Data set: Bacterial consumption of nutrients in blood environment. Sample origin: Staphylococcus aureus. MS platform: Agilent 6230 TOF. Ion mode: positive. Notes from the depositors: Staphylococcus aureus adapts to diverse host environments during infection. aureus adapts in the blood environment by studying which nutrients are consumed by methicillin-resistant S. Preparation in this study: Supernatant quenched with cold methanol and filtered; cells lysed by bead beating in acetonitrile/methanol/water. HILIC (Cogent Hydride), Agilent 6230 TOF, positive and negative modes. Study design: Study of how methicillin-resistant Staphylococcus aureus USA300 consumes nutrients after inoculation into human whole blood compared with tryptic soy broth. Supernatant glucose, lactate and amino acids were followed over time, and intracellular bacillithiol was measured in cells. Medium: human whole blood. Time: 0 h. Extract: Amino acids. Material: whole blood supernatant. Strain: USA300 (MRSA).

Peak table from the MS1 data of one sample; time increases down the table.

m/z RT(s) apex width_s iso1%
229.121 775 2.8e4 143 -
203.062 775 2.7e4 6 -
210.091 775 2.3e4 32 -
193.078 775 2.2e4 14 -
129.027 775 1.9e4 14 -
166.093 775 1.8e4 50 -
271.104 775 1.7e4 14 -
250.108 775 1.4e4 176 -
262.104 775 1.4e4 17 -
235.973 775 1.0e4 22 -
307.036 775 8.5e3 29 -
317.128 776 2.4e4 164 -
246.068 776 2.1e4 15 -
205.056 776 1.9e4 13 -
132.097 776 1.8e4 13 -
237.092 776 1.7e4 10 -
293.044 776 1.4e4 12 -
302.967 776 1.4e4 140 -
126.100 776 1.3e4 10 -
295.213 776 1.3e4 9 -
293.176 776 1.2e4 20 -
288.114 776 1.2e4 103 -
189.058 776 1.1e4 15 -
182.992 776 1.1e4 23 -
224.019 776 9.8e3 17 -
389.033 776 9.4e3 10 -
67.522 776 8.3e3 15 -
399.248 776 8.2e3 21 -
175.023 777 3.1e4 45 -
211.088 777 3.0e4 11 -
328.965 777 2.7e4 43 -
144.062 777 2.6e4 39 -
387.005 777 2.6e4 44 -
116.527 777 2.4e4 8 -
137.062 777 2.3e4 13 -
369.990 777 1.9e4 46 -
104.106 777 1.9e4 296 -
235.088 777 1.9e4 6 -
170.068 777 1.4e4 16 -
200.035 777 1.3e4 20 -
140.954 777 1.1e4 6 -
287.085 777 9.3e3 15 -
340.049 777 9.1e3 31 -
318.172 777 8.7e3 8 -
343.065 777 8.3e3 14 -
56.974 778 1.3e4 13 -
268.122 778 1.1e4 5 -
181.983 778 1.1e4 5 -
219.062 778 1.0e4 42 -
277.096 778 8.9e3 24 -
359.013 778 8.1e3 37 -
96.019 778 8.0e3 5 -
116.062 779 3.3e4 15 -
130.088 779 2.5e4 21 -
147.017 779 1.2e4 4 -
327.074 779 1.1e4 10 -
188.055 779 1.1e4 10 -
133.561 779 1.0e4 14 -
113.047 779 9.2e3 29 -
158.077 779 8.2e3 13 -
284.176 780 2.9e4 8 -
236.093 780 1.9e4 26 -
591.297 780 1.3e4 6 60
456.887 780 8.0e3 6 -
341.408 780 7.9e3 5 -
402.220 781 2.1e4 7 37
268.486 781 1.4e4 7 -
230.183 781 1.1e4 10 -
189.060 781 9.4e3 26 -
221.116 782 5.0e4 178 -
221.067 782 3.4e4 53 -
223.072 782 2.4e4 30 -
454.879 782 1.1e4 8 91
158.005 783 4.8e4 48 -
200.178 783 3.3e4 12 -
331.203 783 2.3e4 8 -
662.826 783 1.7e4 11 82
252.161 783 8.7e3 5 -
138.103 784 3.7e4 5 -
218.794 784 2.8e4 8 -
178.121 784 2.3e4 5 -
210.096 784 2.1e4 11 -
266.663 784 1.9e4 8 -
235.083 784 1.9e4 21 -
246.065 784 1.8e4 63 -
196.085 784 1.3e4 4 -
206.622 784 1.3e4 7 -
158.160 784 1.1e4 10 -
224.106 784 9.4e3 17 -
249.155 784 8.7e3 7 -
316.199 785 3.3e4 8 29
152.106 785 2.4e4 4 -
232.470 785 1.9e4 9 44
186.795 785 1.7e4 7 -
203.109 785 1.1e4 6 -
270.117 785 1.1e4 5 -
198.111 785 1.0e4 9 -
200.471 785 8.5e3 5 -
158.080 785 8.3e3 6 -
291.487 786 4.7e4 9 51
